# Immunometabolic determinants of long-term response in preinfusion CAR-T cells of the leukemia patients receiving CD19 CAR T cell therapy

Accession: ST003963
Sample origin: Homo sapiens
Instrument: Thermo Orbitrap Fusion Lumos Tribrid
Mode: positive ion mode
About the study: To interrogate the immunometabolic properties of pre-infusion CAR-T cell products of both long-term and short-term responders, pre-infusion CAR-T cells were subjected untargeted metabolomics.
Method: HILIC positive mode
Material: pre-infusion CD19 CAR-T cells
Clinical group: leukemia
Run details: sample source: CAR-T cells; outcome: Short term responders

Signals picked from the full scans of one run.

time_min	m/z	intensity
6.98	270.117	7.1e5
6.98	267.886	4.9e5
6.99	87.751	8.6e5
6.99	595.975	5.8e5
7.00	597.512	9.1e5
7.00	87.750	9.0e5
7.00	172.980	8.3e5
7.00	200.062	6.9e5
7.00	149.252	6.0e5
7.00	93.670	4.0e5
7.01	128.751	8.6e5
7.01	354.009	6.6e5
7.02	187.009	1.2e6
7.02	108.252	7.3e5
7.02	128.754	7.2e5
7.02	736.971	6.5e5
7.02	297.989	7.9e5
7.02	187.012	6.2e5
7.04	80.948	4.1e5
7.05	789.992	8.3e5
7.06	543.982	8.8e5
7.06	707.989	8.5e5
7.06	556.996	8.4e5
7.06	595.975	7.7e5
7.06	727.956	5.9e5
7.06	677.977	4.1e5
7.07	584.984	7.4e5
7.07	768.958	5.6e5
7.08	638.999	6.0e5
7.08	374.963	4.3e5
7.08	224.199	4.1e5
7.08	538.969	3.7e5
7.08	526.988	3.4e5
7.09	83.060	4.9e5
7.09	721.002	4.1e5
7.09	456.966	3.1e5
7.09	95.060	2.8e5
7.10	284.972	9.4e5
7.11	359.124	6.9e5
7.11	81.045	3.0e5
7.11	501.199	2.3e5
7.11	502.026	1.9e5
7.12	292.960	5.8e5
7.12	430.162	3.8e5
7.12	338.020	3.2e5
7.12	517.982	2.2e5
7.12	599.986	1.3e5
7.12	82.945	1.1e5
7.13	611.082	1.2e6
7.13	693.085	8.8e5
7.13	271.973	5.0e5
7.13	775.087	3.6e5
7.13	344.985	3.5e5
7.13	128.953	3.4e5
7.13	435.979	3.2e5
7.13	269.025	2.9e5
7.13	288.087	1.9e5
7.13	546.894	1.9e5
7.13	362.957	1.6e5
7.13	252.104	1.3e5
7.13	486.873	1.1e5
7.13	189.970	9.9e4
7.14	366.975	4.6e5
7.14	104.988	4.4e5
7.14	186.986	4.4e5
7.14	202.969	3.0e5
7.14	386.124	2.5e5
7.14	329.157	2.3e5
7.14	353.976	2.3e5
7.14	333.973	1.9e5
7.14	174.029	1.7e5
7.14	341.157	1.6e5
7.14	343.173	1.6e5
7.14	322.970	1.3e5
7.14	216.099	9.6e4
7.15	74.096	9.6e5
7.15	374.303	1.0e5
7.16	122.096	5.9e5
7.16	266.983	5.3e5
7.16	449.085	4.6e5
7.16	184.980	4.5e5
7.16	162.998	3.9e5
7.16	348.986	3.9e5
7.16	427.104	2.9e5
7.16	430.989	2.8e5
7.16	464.891	2.6e5
7.16	613.090	2.2e5
7.16	531.087	2.0e5
7.17	530.082	2.9e5
7.17	488.927	1.6e5
7.18	194.117	1.9e5
7.18	280.954	1.9e5
7.19	426.988	1.5e5
7.20	612.085	2.5e5
7.20	239.119	2.3e5
7.20	789.159	1.5e5
7.21	625.153	5.8e5
7.21	707.156	3.2e5
7.21	423.032	2.2e5
7.21	505.035	1.4e5
7.21	694.088	1.3e5
7.21	425.029	1.0e5
7.21	215.125	9.2e4
7.22	97.076	2.8e5
7.23	301.034	1.0e6
7.23	118.086	8.1e5
7.23	115.087	7.0e5
7.23	479.112	5.0e5
7.23	383.037	4.8e5
7.23	217.105	4.6e5
7.23	457.130	3.8e5
7.23	240.104	2.7e5
7.23	465.040	2.7e5
7.23	561.115	2.3e5
7.23	261.104	1.8e5
7.23	259.073	1.2e5
7.23	191.029	1.1e5
7.23	309.131	1.0e5
7.24	96.044	2.7e5
7.24	261.075	1.3e5
7.25	124.052	4.4e5
7.25	87.092	4.2e5
7.26	118.086	8.6e5
7.27	83.060	5.0e5
7.28	484.901	9.7e4
7.29	97.076	3.6e5
7.29	262.982	2.7e5
7.29	387.055	1.4e5
7.29	438.883	1.3e5
7.30	131.118	9.7e5
7.30	87.092	3.5e5
7.30	90.091	2.5e5
7.30	111.055	2.2e5
7.30	460.865	1.2e5
7.30	520.832	1.0e5
7.30	462.865	9.4e4
7.32	118.086	9.8e5
7.32	96.044	2.7e5
7.33	130.159	9.3e5
7.33	97.076	4.0e5
7.33	157.134	1.1e5
7.35	237.091	2.5e5
7.36	759.266	4.9e5
7.36	737.285	4.8e5
7.36	781.248	4.7e5
7.36	277.062	4.0e5
7.36	117.066	3.9e5
7.36	129.102	3.7e5
7.36	601.109	1.5e5
7.36	403.029	1.1e5
7.36	628.128	1.0e5
7.36	283.052	9.8e4
7.37	118.086	1.1e6
7.37	299.044	1.9e5
7.37	245.114	1.6e5
7.37	267.096	1.5e5
7.38	131.118	1.0e6
7.38	80.131	4.5e5
7.40	433.005	1.0e6
7.40	515.007	4.5e5
7.40	341.029	4.1e5
7.40	368.047	3.7e5
7.40	87.092	3.6e5
7.40	127.087	2.7e5
7.40	343.025	1.6e5
7.40	104.107	1.5e5
7.40	450.051	1.3e5
7.40	323.062	1.2e5
7.43	90.091	2.4e5
7.44	402.899	9.2e4
7.45	244.954	4.0e5
7.45	271.973	2.9e5
7.45	326.976	2.5e5
7.45	153.991	1.7e5
7.45	128.953	1.7e5
7.45	462.920	1.6e5
7.45	338.870	1.5e5
7.45	180.979	1.4e5
7.45	324.922	1.4e5
7.45	356.881	1.4e5
7.45	189.970	9.6e4
7.46	110.027	2.5e5
7.47	267.009	1.9e5
7.50	302.940	5.0e5
7.50	127.087	2.9e5
7.50	380.917	1.7e5
7.51	123.055	4.3e5
7.52	118.086	9.9e5
7.52	124.052	4.9e5
7.52	404.953	1.5e5
7.53	131.081	2.1e5
7.56	97.076	4.1e5
7.57	130.159	1.0e6
7.57	115.087	7.1e5
7.57	83.060	5.4e5
7.57	132.077	3.7e5
7.57	242.973	1.1e5
7.60	124.052	4.6e5
7.60	134.019	1.9e5
7.61	122.096	6.8e5
7.61	87.092	4.3e5
7.61	132.065	4.2e5
7.63	90.055	1.4e5
7.64	132.065	4.9e5
7.64	176.029	1.3e5
7.65	146.092	2.6e5
7.67	80.131	3.6e5
7.68	242.115	4.7e5
7.68	264.097	1.4e5
7.68	188.103	1.2e5
7.69	97.076	4.1e5
7.70	87.092	4.0e5
7.70	164.930	2.5e5
7.70	362.906	1.0e5
7.71	124.052	4.9e5
7.71	123.055	4.4e5
7.71	107.967	3.1e5
7.71	142.948	2.6e5
7.71	80.948	2.6e5
7.72	82.945	9.9e4
7.74	118.086	1.2e6
7.76	162.907	2.2e5
7.77	130.159	1.0e6
7.77	225.208	5.1e5
7.77	97.076	4.0e5
7.79	217.062	2.7e5
7.79	158.154	1.1e5
7.80	195.080	2.5e5
7.80	239.044	1.1e5
7.80	503.908	9.8e4
7.80	122.096	6.4e5
7.80	104.071	2.9e5
7.80	236.998	2.3e5
7.83	83.060	5.7e5
7.83	393.054	2.1e5
7.84	164.029	1.7e5
7.84	420.073	1.2e5
7.84	417.098	9.9e4
7.84	572.236	9.6e4
7.86	160.133	2.2e5
7.87	117.066	1.6e5
7.88	90.055	5.4e5
7.88	122.096	6.6e5
7.88	83.060	6.0e5
7.88	450.083	3.7e5
7.88	87.044	1.7e5
7.89	330.140	9.0e5
7.89	104.071	5.5e5
7.89	447.109	4.4e5
7.89	129.066	3.2e5
7.89	387.087	2.6e5
7.89	347.094	2.1e5
7.89	264.159	1.9e5
7.89	102.055	1.5e5
7.89	505.023	1.2e5
7.90	423.064	7.6e5
7.90	120.066	5.3e5
7.90	369.076	1.3e5
7.91	359.125	6.7e5
7.91	337.100	2.0e5
7.93	97.028	1.7e5
7.93	729.203	1.6e5
7.93	101.060	1.5e5
7.93	767.177	9.6e4
7.94	130.159	1.1e6
7.94	336.098	9.0e5
7.94	365.127	2.7e5
7.94	174.087	1.6e5
7.95	430.162	3.4e5
7.95	288.087	1.4e5
7.95	360.127	1.2e5
7.96	90.055	7.3e5
7.96	83.060	5.6e5
7.96	97.076	4.1e5
7.96	100.076	3.0e5
7.96	441.092	2.2e5
7.96	765.179	2.2e5
7.96	707.220	1.7e5
7.96	362.097	1.2e5
7.96	792.198	9.3e4
7.96	381.079	3.4e5
7.96	351.069	2.2e5
7.96	127.039	1.3e5
7.96	91.275	1.1e5
7.97	360.150	9.0e5
7.97	363.090	3.5e5
7.97	386.124	2.4e5
7.97	349.132	1.9e5
7.97	333.079	1.1e5
7.97	431.164	9.7e4
7.98	122.096	6.8e5
7.98	124.052	4.7e5
7.98	203.220	2.1e5
7.98	325.113	1.7e5
7.98	178.286	1.3e5
7.98	501.199	1.2e5
7.98	462.119	1.1e5
7.98	457.161	9.8e4
7.98	343.124	9.6e4
7.98	330.098	9.6e4
7.99	123.055	4.5e5
8.00	485.064	3.1e5
8.00	125.107	3.0e5
8.00	425.061	2.3e5
8.01	146.118	5.4e5
8.02	130.159	1.0e6
8.02	126.136	5.6e5
8.03	247.058	3.1e5
8.03	269.040	2.7e5
8.03	252.144	1.3e5
8.03	224.095	1.1e5
8.04	83.060	5.7e5
8.04	291.022	2.3e5
8.04	120.003	9.6e4
8.05	96.044	3.1e5
8.06	97.076	4.1e5
8.06	186.995	1.3e5
8.06	131.162	1.1e5
8.07	334.111	1.6e5
8.07	312.129	1.5e5
8.07	178.283	1.2e5
8.07	139.123	1.1e5
8.08	302.940	1.4e5
8.08	420.073	9.5e4
8.09	393.054	1.8e5
8.09	107.967	1.5e5
8.10	162.907	1.9e5
8.10	80.948	1.2e5
8.11	255.101	1.3e5
8.12	257.090	1.7e5
8.12	277.083	1.0e5
8.12	126.136	5.2e5
8.12	87.092	4.2e5
8.13	131.118	1.0e6
8.13	97.076	4.2e5
8.13	266.173	1.6e5
8.15	338.051	3.3e5
8.15	258.125	1.1e5
8.16	340.048	1.1e5
8.17	124.052	5.0e5
8.17	221.019	4.5e5
8.17	104.107	3.4e5
8.17	365.070	2.4e5
8.17	252.144	1.9e5
8.17	362.095	1.5e5
8.17	282.097	1.3e5
8.17	380.017	9.8e4
8.18	197.103	2.5e5
8.19	184.073	1.4e5
8.19	400.051	2.3e5
8.19	537.195	1.8e5
8.19	336.087	1.0e5
8.19	420.010	9.5e4
8.20	122.081	5.8e5
8.20	83.060	5.4e5
8.20	296.066	1.7e5
8.20	156.113	1.1e5
8.20	515.213	9.3e4
8.21	169.058	1.2e5
8.21	448.143	1.1e5
8.21	251.970	9.3e4
8.23	84.044	4.4e5
8.23	191.040	3.2e5
8.23	238.045	1.4e5
8.24	178.286	1.2e5
8.24	166.053	1.0e5
8.24	455.054	1.0e5
8.26	83.060	5.4e5
8.27	258.980	1.2e5
8.28	122.096	6.9e5
8.28	161.092	1.1e5
8.29	130.159	9.9e5
8.29	83.060	5.5e5
8.29	129.102	3.3e5
8.29	150.014	1.7e5
8.30	106.050	2.9e5
8.31	126.136	4.9e5
8.35	87.092	4.4e5
8.35	288.203	2.2e5
8.37	385.129	3.0e5
8.38	124.052	5.0e5
8.38	177.025	2.1e5
8.39	133.061	9.5e5
8.39	342.999	1.2e5
8.40	332.095	1.7e5
8.40	379.986	1.4e5
8.41	133.061	9.2e5
8.41	115.087	7.9e5
8.41	122.096	7.0e5
8.41	83.060	5.6e5
8.41	198.053	3.6e5
8.41	475.083	1.4e5
8.41	453.101	1.2e5
8.41	431.119	1.0e5
8.42	195.003	3.3e5
8.42	497.065	1.1e5
8.43	176.103	1.7e5
8.43	159.076	1.4e5
8.44	97.076	3.8e5
8.45	365.105	7.9e5
